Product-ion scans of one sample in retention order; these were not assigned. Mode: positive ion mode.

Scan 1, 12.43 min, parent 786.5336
#,m/z,RA
1,124.087,100
2,125.070,8
3,125.091,14
4,146.986,6
5,184.075,32
6,495.269,8
7,551.324,5
8,552.338,5
9,609.388,5
10,663.454,12
11,664.462,8
12,782.556,10
13,784.591,14

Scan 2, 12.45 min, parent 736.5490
#,m/z,RA
1,184.071,22
2,185.079,8
3,189.166,6
4,282.279,6
5,415.308,10
6,436.288,9
7,437.293,5
8,454.293,65
9,455.294,35
10,456.306,9
11,697.552,5
12,734.565,8
13,734.691,6
14,736.549,100

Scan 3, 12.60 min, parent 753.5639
#,m/z,RA
1,117.092,4
2,165.088,4
3,349.227,5
4,694.345,5
5,709.379,51
6,710.388,22
7,711.378,37
8,712.385,22
9,753.566,100

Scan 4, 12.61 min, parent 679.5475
#,m/z,RA
1,101.073,9
2,323.256,11
3,347.242,5
4,379.281,21
5,676.455,8
6,676.502,7
7,677.406,14
8,677.532,11
9,679.550,100

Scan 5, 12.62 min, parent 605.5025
#,m/z,RA
1,149.135,8
2,244.165,8
3,273.191,10
4,295.260,5
5,302.204,5
6,319.225,8
7,320.226,6
8,321.237,10
9,322.242,7
10,602.489,7
11,603.410,8
12,603.495,100
13,605.498,30

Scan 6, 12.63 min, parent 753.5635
#,m/z,RA
1,117.094,8
2,131.031,5
3,184.068,5
4,186.121,8
5,339.286,5
6,693.356,10
7,709.380,44
8,710.382,29
9,711.377,54
10,712.381,19
11,753.564,100

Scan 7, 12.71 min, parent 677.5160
#,m/z,RA
1,128.032,5
2,373.303,4
3,393.259,3
4,395.268,11
5,396.287,3
6,417.271,4
7,435.282,18
8,436.288,6
9,590.472,18
10,591.481,7
11,660.507,7
12,677.509,100

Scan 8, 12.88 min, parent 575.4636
#,m/z,RA
1,109.098,8
2,147.118,7
3,149.133,5
4,151.114,6
5,163.147,9
6,183.141,6
7,245.226,7
8,263.236,21
9,279.232,10
10,282.249,5
11,319.221,9
12,573.359,6
13,573.475,10
14,575.463,100

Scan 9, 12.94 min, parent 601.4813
#,m/z,RA
1,177.116,3
2,207.088,2
3,279.234,3
4,319.224,32
5,320.227,4
6,321.239,6
7,323.197,2
8,325.214,3
9,326.213,2
10,563.495,2
11,599.499,19
12,599.618,3
13,601.481,100

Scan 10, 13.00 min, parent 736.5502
#,m/z,RA
1,158.084,4
2,184.075,5
3,414.297,9
4,415.310,11
5,454.291,12
6,661.517,9
7,718.534,4
8,736.550,100

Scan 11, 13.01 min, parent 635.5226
#,m/z,RA
1,264.267,12
2,311.255,5
3,333.246,4
4,339.250,29
5,340.256,17
6,633.504,14
7,635.522,100

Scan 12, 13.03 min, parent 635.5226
#,m/z,RA
1,95.088,3
2,252.267,7
3,253.271,5
4,264.267,8
5,339.250,60
6,340.252,12
7,341.245,6
8,355.197,6
9,618.618,3
10,632.475,3
11,633.503,3
12,635.521,100

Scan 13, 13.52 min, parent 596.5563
#,m/z,RA
1,111.116,5
2,135.117,6
3,149.132,4
4,163.150,6
5,199.171,4
6,205.193,5
7,247.242,12
8,248.249,4
9,265.253,14
10,283.263,4
11,297.279,100
12,298.280,22
13,310.316,5

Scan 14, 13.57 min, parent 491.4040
#,m/z,RA
1,165.089,32
2,242.282,18
3,489.287,20
4,491.405,100

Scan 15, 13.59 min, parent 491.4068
#,m/z,RA
1,166.089,26
2,207.103,27
3,216.930,28
4,226.945,43
5,242.281,63
6,491.403,100

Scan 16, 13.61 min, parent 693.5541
#,m/z,RA
1,101.069,6
2,226.945,7
3,284.294,9
4,308.295,11
5,322.307,6
6,326.304,16
7,327.310,9
8,328.314,6
9,534.520,9
10,550.515,16
11,552.535,100
12,553.537,33
13,554.541,7
14,693.553,25

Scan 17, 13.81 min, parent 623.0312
#,m/z,RA
1,289.942,35
2,291.931,28
3,329.949,38
4,351.964,25
5,373.964,25
6,391.983,26
7,393.972,35
8,413.974,38
9,455.988,45
10,475.994,38
11,477.989,69
12,540.006,100
13,558.015,61
14,623.029,81

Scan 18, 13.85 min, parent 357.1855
#,m/z,RA
1,149.002,8
2,161.021,7
3,163.017,6
4,173.037,10
5,177.033,14
6,185.038,13
7,186.046,9
8,195.010,6
9,229.104,6
10,297.166,27
11,298.165,12
12,299.177,18
13,355.172,21
14,357.184,100

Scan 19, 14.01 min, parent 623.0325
#,m/z,RA
1,285.954,18
2,287.947,14
3,288.931,17
4,289.942,21
5,331.959,15
6,393.976,48
7,413.978,25
8,455.988,20
9,476.000,27
10,477.993,26
11,540.004,84
12,540.991,24
13,558.014,39
14,623.032,100

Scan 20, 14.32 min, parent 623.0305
#,m/z,RA
1,246.917,35
2,269.936,31
3,287.949,33
4,351.966,50
5,373.957,30
6,391.977,34
7,393.968,51
8,395.978,28
9,455.982,52
10,475.994,43
11,477.991,36
12,540.005,81
13,558.015,44
14,623.031,100

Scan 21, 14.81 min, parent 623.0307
#,m/z,RA
1,269.933,22
2,288.930,28
3,289.937,25
4,291.938,27
5,311.947,21
6,331.962,24
7,354.931,25
8,393.967,31
9,413.974,31
10,415.969,33
11,475.989,47
12,477.985,60
13,540.005,100
14,623.031,55

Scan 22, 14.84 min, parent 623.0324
#,m/z,RA
1,247.930,31
2,287.952,30
3,393.967,51
4,413.971,60
5,455.986,43
6,457.987,51
7,475.985,63
8,477.983,42
9,540.005,100
10,558.010,23
11,623.032,86

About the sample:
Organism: Homo sapiens
Acquired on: maXis
Study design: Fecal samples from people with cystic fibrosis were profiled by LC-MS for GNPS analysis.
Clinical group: cystic fibrosis
Material: feces
Title: CF Fecal study
Keywords: cystic fibrosis, fecal
Repository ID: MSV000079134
